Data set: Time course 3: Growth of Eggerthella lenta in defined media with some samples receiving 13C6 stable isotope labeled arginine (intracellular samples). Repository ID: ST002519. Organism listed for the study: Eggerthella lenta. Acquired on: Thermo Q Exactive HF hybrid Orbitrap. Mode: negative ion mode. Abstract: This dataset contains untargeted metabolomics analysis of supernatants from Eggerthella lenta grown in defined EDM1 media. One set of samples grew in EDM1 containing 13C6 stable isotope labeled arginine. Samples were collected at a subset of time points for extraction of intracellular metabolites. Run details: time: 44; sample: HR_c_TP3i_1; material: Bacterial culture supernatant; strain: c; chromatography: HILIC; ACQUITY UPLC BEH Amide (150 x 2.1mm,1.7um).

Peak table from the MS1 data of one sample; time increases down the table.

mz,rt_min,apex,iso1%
199.7886,6.68,4.5e4,-
210.8343,6.68,4.1e4,-
134.8977,6.68,4.0e4,-
199.7508,6.69,1.9e5,-
102.0197,6.72,1.9e5,-
165.8440,6.72,1.6e5,-
208.8370,6.72,1.3e5,-
206.8401,6.72,1.0e5,-
442.6583,6.72,8.8e4,-
418.6058,6.72,8.4e4,-
416.6089,6.72,7.4e4,-
197.7911,6.72,7.1e4,-
471.7100,6.72,6.4e4,-
140.8786,6.72,5.3e4,-
199.8193,6.72,5.1e4,-
388.6851,6.72,4.8e4,-
117.0218,6.72,4.3e4,-
123.8779,6.72,4.2e4,-
214.8596,6.72,3.9e4,-
179.8405,6.73,2.0e5,-
439.6846,6.73,1.6e5,-
440.6610,6.73,1.4e5,-
438.6643,6.73,1.2e5,-
443.6785,6.73,1.2e5,-
129.9363,6.73,1.1e5,-
437.6877,6.73,8.8e4,-
469.7128,6.73,7.1e4,-
436.6670,6.73,6.3e4,-
445.6755,6.73,5.2e4,-
129.8673,6.73,4.5e4,-
184.8685,6.74,2.0e5,-
441.6815,6.74,2.0e5,-
174.8871,6.74,7.3e4,-
467.7160,6.74,6.9e4,-
213.8735,6.74,4.7e4,-
255.7916,6.74,4.3e4,-
444.6553,6.74,4.3e4,-
186.8656,6.74,4.1e4,-
420.6032,6.74,4.1e4,-
159.8546,6.74,3.6e4,-
